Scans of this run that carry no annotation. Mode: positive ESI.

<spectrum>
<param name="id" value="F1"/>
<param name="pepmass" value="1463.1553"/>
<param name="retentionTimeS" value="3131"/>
<mass>705.6359 758.6162 772.6556 941.6669</mass>
<rel>55 100 9 81</rel>
</spectrum>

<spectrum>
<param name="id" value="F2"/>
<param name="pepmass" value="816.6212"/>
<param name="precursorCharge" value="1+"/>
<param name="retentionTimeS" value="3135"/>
<mass>183.9671 629.4622 630.6112 631.6274 633.4392 718.5630 756.7685 757.5624 758.5989 798.5900 799.6757</mass>
<rel>21 18 15 100 8 5 4 34 56 7 7</rel>
</spectrum>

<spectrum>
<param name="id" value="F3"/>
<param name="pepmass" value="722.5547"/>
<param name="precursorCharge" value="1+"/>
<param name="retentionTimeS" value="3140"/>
<mass>146.9821 184.0736 185.0773 186.0779 722.5555</mass>
<rel>5 100 19 4 87</rel>
</spectrum>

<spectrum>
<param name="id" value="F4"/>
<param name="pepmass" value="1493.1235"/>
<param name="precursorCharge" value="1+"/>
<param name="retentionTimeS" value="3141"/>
<mass>732.6464 733.6597 734.6610 735.6553 746.6860 747.6644 748.6813 749.7715 758.6494 759.6716 760.6660 761.6671 772.6697 773.6971 774.7024 775.7904 916.7970 917.8341 942.7150 943.8187 944.8191 1433.4070 1434.1556</mass>
<rel>40 92 85 42 5 15 12 4 35 100 100 46 6 13 14 6 4 6 5 7 4 3 14</rel>
</spectrum>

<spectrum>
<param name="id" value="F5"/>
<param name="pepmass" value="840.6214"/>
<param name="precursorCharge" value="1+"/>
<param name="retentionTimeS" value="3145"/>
<mass>629.6497 653.7928 654.6348 655.6327 782.5784</mass>
<rel>9 11 15 100 77</rel>
</spectrum>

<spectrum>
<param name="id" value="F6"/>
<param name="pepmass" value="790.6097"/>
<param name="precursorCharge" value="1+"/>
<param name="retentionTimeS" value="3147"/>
<mass>184.0022 476.3638 524.3936 591.6206 603.6140 604.6293 605.6370 649.5784 692.5348 730.5641 731.6277 732.6192</mass>
<rel>95 3 10 31 10 14 80 22 9 22 10 100</rel>
</spectrum>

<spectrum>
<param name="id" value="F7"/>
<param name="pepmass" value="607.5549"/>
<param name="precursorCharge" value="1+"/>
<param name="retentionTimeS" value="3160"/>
<mass>135.0056 136.0267 137.0359 138.0460 149.1576 150.0880 151.0757 152.0894 153.1550 163.1263 164.1314 165.1231 166.1974 179.2191 193.2114 247.2504 248.2526 249.2870 265.2664 266.2742 267.2725 268.2683 269.2902 294.3218 303.3483 304.3145 321.3306 322.3405 323.3375 324.3248 326.3948 531.6281 532.6209 533.6279 550.6104 589.7468</mass>
<rel>11 5 9 4 9 3 10 6 3 7 4 8 4 4 4 24 21 12 100 100 53 36 4 10 4 5 27 39 11 5 4 4 31 10 5 3</rel>
</spectrum>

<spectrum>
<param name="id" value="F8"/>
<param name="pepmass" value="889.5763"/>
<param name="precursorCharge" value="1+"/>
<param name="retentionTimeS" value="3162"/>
<mass>282.9896 284.0081 285.0095 341.3353 583.3705 605.5870 606.7494 607.6907 627.6743 628.6401 629.6627 646.8051 647.7028 758.7653 829.6679 830.7722 871.6234</mass>
<rel>100 35 23 6 5 12 14 35 5 12 99 3 5 5 4 4 9</rel>
</spectrum>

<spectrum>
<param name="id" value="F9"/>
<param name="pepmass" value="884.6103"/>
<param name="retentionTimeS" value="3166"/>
<mass>184.0081 310.0157 476.3786 478.4010 502.3523 503.4045 504.3202 575.5158 604.3354 627.3974 628.3323 630.4846 698.6501 758.6536 808.7956 824.5092 825.6144 866.8096</mass>
<rel>3 9 4 8 35 8 5 4 9 8 26 5 4 3 4 100 6 6</rel>
</spectrum>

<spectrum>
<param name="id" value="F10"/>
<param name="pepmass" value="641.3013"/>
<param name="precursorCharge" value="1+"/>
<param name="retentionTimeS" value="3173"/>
<mass>249.2719 267.2620 340.0835 623.2320 624.3254</mass>
<rel>6 97 42 5 100</rel>
</spectrum>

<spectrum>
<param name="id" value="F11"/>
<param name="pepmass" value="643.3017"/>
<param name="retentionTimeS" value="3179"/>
<mass>267.2291 268.2657 269.2923 303.2605 340.0798 341.0840 341.9858 359.3748 624.9246 626.2037</mass>
<rel>62 18 18 4 7 6 21 4 8 100</rel>
</spectrum>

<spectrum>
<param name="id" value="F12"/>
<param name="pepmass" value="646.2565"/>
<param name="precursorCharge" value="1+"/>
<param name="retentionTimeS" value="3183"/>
<mass>138.9923 172.1571 281.3268 294.3416 304.3287 305.3336 311.2133 320.2815 339.3447 359.3054 360.3287 379.1864 435.4042 457.6552 469.6697 471.5533 509.4948 519.9147 552.6152 570.5977 572.5631 574.5925 583.9951 584.6838 585.6224 586.8713 589.5876 590.4161 602.6197 603.4142 609.5664 610.6891 611.4085 627.7415 628.6300 629.5151</mass>
<rel>5 5 5 6 5 6 4 5 4 8 5 4 8 4 4 4 4 6 5 5 5 5 12 5 5 4 9 10 5 5 6 7 4 74 100 37</rel>
</spectrum>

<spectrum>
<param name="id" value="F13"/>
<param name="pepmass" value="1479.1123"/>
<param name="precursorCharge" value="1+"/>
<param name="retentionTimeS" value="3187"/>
<mass>690.6843 720.6221 721.6438 722.6003 733.4429 734.7244 735.6609 736.6879 747.6383 758.5581 759.6235 760.6091 772.6243 773.7042 774.6521 790.6910 904.7401 942.6663 1421.1598</mass>
<rel>3 55 82 44 3 12 10 6 3 49 100 64 6 8 6 9 4 6 9</rel>
</spectrum>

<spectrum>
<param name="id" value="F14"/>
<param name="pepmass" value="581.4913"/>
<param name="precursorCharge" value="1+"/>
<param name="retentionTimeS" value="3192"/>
<mass>131.0054 135.0072 145.0085 157.0594 159.0796 169.0302 171.0687 185.1055 197.0803 199.1622 201.1346 211.2145 239.1681 261.2627 265.1826 267.2137 277.2300 279.2814 283.2275 285.2082 339.3284 393.4125 489.5472 507.6711 523.5232 525.2604 545.5822 562.7021 563.5674 564.6877</mass>
<rel>4 4 3 3 4 4 3 4 4 6 7 4 3 4 5 17 4 100 9 4 5 3 8 5 5 8 4 11 41 5</rel>
</spectrum>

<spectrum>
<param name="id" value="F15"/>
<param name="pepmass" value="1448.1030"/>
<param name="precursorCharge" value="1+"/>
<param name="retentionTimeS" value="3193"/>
<mass>690.6110 704.6436 758.6418 772.6498 873.6483 941.6672 1389.1128</mass>
<rel>78 10 100 14 4 7 5</rel>
</spectrum>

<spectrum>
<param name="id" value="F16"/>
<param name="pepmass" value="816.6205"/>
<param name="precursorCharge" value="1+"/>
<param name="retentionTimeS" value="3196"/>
<mass>184.0320 605.6530 617.6379 629.6981 630.7419 631.6968 675.7062 718.5973 756.7370 757.6454 758.6691 798.7098 799.7172</mass>
<rel>12 100 4 11 13 77 7 8 4 38 31 5 4</rel>
</spectrum>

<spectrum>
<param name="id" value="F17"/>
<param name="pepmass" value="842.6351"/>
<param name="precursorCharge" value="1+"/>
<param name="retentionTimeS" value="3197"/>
<mass>183.9891 631.7131 655.6556 656.7328 657.6149 659.6049 782.5789 783.6559 784.6564 824.9307</mass>
<rel>20 4 10 16 100 4 8 15 43 4</rel>
</spectrum>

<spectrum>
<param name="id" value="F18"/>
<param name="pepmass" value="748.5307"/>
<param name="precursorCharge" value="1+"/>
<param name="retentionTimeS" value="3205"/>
<mass>184.0185 185.0045 359.2919 388.3249 390.3213 624.6334 730.6298</mass>
<rel>46 9 27 6 100 3 13</rel>
</spectrum>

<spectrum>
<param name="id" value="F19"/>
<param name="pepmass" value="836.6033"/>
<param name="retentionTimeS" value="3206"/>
<mass>183.9708 184.9391 185.9529 651.5936 749.5406</mass>
<rel>100 22 8 13 4</rel>
</spectrum>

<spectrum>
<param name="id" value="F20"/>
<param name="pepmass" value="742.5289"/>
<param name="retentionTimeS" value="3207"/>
<mass>184.0266 599.6542 600.7219 601.6234 683.5164</mass>
<rel>22 10 26 100 13</rel>
</spectrum>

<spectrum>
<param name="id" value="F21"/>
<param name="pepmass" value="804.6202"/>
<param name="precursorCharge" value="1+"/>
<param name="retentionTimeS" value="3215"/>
<mass>146.9821 184.0736 599.5045 605.5515 621.4865 745.4797</mass>
<rel>10 100 3 24 22 4</rel>
</spectrum>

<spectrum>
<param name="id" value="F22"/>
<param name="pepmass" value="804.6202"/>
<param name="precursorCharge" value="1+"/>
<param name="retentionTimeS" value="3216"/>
<mass>184.0353 605.6967 621.7144 744.7632 745.6771 746.7119</mass>
<rel>6 66 4 6 27 100</rel>
</spectrum>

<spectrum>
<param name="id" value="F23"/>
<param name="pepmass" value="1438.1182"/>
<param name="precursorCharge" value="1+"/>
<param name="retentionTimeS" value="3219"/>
<mass>690.6598 691.9001 692.6766 706.6953 746.6478 747.6583 760.6697 929.6823 1379.1348</mass>
<rel>6 11 100 10 79 7 16 12 5</rel>
</spectrum>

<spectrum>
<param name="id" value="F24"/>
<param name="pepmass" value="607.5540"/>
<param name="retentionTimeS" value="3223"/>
<mass>135.0311 136.0536 137.1097 138.1154 149.0546 150.0771 151.0939 152.0853 153.1446 163.1254 164.1798 165.1129 166.1524 177.1806 179.1465 247.2395 248.2455 249.2665 250.2451 265.2689 266.2837 267.2563 268.2555 269.2352 303.3420 321.3016 322.3346 323.3217 341.3419 342.3709 343.3181 532.6267 533.6559 550.6180 551.5079 589.7482</mass>
<rel>10 4 7 4 10 4 8 4 3 7 4 7 5 3 4 21 21 12 6 100 90 52 35 4 3 23 25 8 39 56 17 25 10 6 5 5</rel>
</spectrum>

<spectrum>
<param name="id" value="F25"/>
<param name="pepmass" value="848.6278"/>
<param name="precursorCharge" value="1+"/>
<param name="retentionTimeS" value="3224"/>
<mass>221.9623 564.1194 566.3329 605.9340 627.7537 635.6132 649.6901 662.8037 663.7992 665.6345 667.6788 747.5798 750.7319 761.6624 788.6293 789.5060 790.7401 830.7254 831.7384</mass>
<rel>31 10 10 9 11 9 46 4 22 8 4 100 7 4 6 8 35 12 4</rel>
</spectrum>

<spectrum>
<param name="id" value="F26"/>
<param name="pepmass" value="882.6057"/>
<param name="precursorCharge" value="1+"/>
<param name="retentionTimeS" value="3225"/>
<mass>146.9817 184.0735 187.0445 255.2320 256.2360 265.2399 275.7369 283.2627 284.2678 285.2724 306.0063 306.8909 307.0195 308.0051 308.0653 341.3511 354.3069 408.1367 410.3683 476.3222 478.3285 502.3294 504.3458 532.5270 542.2187 729.7102 776.9435 794.0856 795.4889 822.5061 854.0205</mass>
<rel>5 100 5 31 20 4 5 29 22 8 7 4 4 31 6 4 5 4 4 6 15 39 27 4 5 5 5 5 22 10 4</rel>
</spectrum>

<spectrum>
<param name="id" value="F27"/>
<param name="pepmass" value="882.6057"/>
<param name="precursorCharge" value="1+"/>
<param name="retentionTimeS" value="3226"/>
<mass>184.0294 255.2783 256.2938 284.2593 308.0365 476.4937 478.4362 479.4973 502.3461 503.5355 504.4240 575.6223 600.2802 602.3361 603.6330 626.3202 628.5654 681.6967 683.8436 697.7348 699.4838 795.6299 796.6544 820.7168 822.5647 823.5944 847.8105 864.8153</mass>
<rel>4 11 7 12 4 3 8 4 33 4 21 4 10 7 4 21 9 3 9 7 6 22 5 4 100 26 8 12</rel>
</spectrum>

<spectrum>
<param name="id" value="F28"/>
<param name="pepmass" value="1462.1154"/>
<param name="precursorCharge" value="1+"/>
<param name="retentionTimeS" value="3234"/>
<mass>716.5928 730.6185 746.6179 760.6331 899.6595 929.6472 1403.1547</mass>
<rel>92 13 100 14 5 9 5</rel>
</spectrum>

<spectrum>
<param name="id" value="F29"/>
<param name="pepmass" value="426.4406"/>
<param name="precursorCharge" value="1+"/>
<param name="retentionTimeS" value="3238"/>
<mass>170.1245 198.2251 268.2700 296.3055 297.3245 356.3770 366.3965 408.4594 409.3946</mass>
<rel>20 8 8 58 4 16 4 100 19</rel>
</spectrum>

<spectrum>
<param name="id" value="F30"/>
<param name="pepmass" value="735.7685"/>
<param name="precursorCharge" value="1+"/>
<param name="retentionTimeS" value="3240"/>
<mass>93.0697 95.0854 119.0854 184.0735 185.0773 186.0778 252.2689 278.2843 350.2462 361.2742 368.3893 369.3922 376.2617 387.2898</mass>
<rel>3 3 4 31 7 4 4 3 6 17 100 99 6 34</rel>
</spectrum>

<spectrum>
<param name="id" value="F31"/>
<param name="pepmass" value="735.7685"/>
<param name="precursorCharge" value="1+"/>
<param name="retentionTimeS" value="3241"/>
<mass>350.2672 361.2947 368.4454 369.4211 376.2780 387.3027 718.6199</mass>
<rel>20 7 97 100 25 12 7</rel>
</spectrum>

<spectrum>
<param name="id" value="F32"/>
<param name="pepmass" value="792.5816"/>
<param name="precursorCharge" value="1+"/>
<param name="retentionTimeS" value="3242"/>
<mass>184.0417 185.0192 605.7196 606.7523 607.6799 651.6295</mass>
<rel>86 6 9 13 66 100</rel>
</spectrum>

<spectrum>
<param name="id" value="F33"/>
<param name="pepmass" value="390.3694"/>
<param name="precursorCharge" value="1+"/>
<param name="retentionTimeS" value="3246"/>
<mass>108.9408 119.9296 178.0459 219.9500 263.1056 277.1272 291.8916 292.3002 390.3712</mass>
<rel>1 1 1 1 1 1 1 15 100</rel>
</spectrum>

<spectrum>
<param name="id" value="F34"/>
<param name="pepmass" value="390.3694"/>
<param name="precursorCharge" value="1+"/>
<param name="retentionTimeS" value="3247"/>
<mass>123.0486 150.1342 166.0669 189.2141 205.1973 233.2867 252.2705 292.2991 305.3656 306.3015 314.2700 333.3716 355.1709 362.3777 372.4129 373.3524 378.9301</mass>
<rel>7 7 5 7 6 6 4 100 5 5 3 3 4 3 22 12 3</rel>
</spectrum>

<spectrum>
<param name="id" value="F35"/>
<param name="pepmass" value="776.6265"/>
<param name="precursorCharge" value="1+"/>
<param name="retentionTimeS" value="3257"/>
<mass>184.0735 185.0772 186.0780 187.0816 621.4875</mass>
<rel>100 33 32 7 6</rel>
</spectrum>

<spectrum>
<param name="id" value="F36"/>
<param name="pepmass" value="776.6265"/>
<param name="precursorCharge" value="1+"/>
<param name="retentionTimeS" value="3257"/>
<mass>183.9926 184.9835 185.9602 389.3468 577.5793 591.5787 607.5583 635.6326 717.5525 719.5089 758.6629</mass>
<rel>11 4 4 3 58 100 14 10 4 5 4</rel>
</spectrum>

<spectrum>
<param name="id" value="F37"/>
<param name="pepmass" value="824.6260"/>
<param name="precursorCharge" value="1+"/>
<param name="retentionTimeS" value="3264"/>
<mass>184.0735 185.0771 186.0786 198.0897 207.9985 222.0145 603.5381 625.5210 641.4225 683.4816</mass>
<rel>100 18 5 4 4 11 5 7 4 3</rel>
</spectrum>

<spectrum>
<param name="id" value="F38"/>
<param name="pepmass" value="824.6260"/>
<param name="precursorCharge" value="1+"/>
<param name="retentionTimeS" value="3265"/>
<mass>184.0081 184.9874 221.9597 262.0226 466.2208 537.6211 603.6835 611.5792 617.7714 625.6573 639.6285 641.3843 683.7120 691.7459 709.5472 723.6718 739.6456 740.8101 741.8237 742.7080 764.8629 765.6135 766.7175 788.6852 806.7042 807.6338</mass>
<rel>20 4 5 3 3 4 4 14 4 66 100 7 11 4 6 16 3 4 5 29 5 15 88 5 9 6</rel>
</spectrum>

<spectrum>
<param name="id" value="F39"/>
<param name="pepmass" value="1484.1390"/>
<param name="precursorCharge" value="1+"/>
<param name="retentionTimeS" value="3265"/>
<mass>716.6705 717.9742 718.6510 732.6440 766.6353 767.6332 768.6359 780.6656 901.5795 949.6700 1425.0520</mass>
<rel>3 12 100 13 79 6 3 15 5 8 6</rel>
</spectrum>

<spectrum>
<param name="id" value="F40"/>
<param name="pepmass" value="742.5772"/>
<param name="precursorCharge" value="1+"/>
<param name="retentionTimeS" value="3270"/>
<mass>184.0127 601.6223 681.6766 682.6186 683.5820</mass>
<rel>56 100 4 42 17</rel>
</spectrum>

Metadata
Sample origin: Homo sapiens
Instrument: LTQ Orbitrap Velos
Study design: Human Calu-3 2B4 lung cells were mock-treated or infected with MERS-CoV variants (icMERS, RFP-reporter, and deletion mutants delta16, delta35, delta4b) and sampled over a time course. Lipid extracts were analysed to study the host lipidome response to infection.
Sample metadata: treatment: MERS-CoV delta4b mutant infection; method: lipidomics, positive mode; time: 12 hours; material: Calu-3 2B4 cells
Data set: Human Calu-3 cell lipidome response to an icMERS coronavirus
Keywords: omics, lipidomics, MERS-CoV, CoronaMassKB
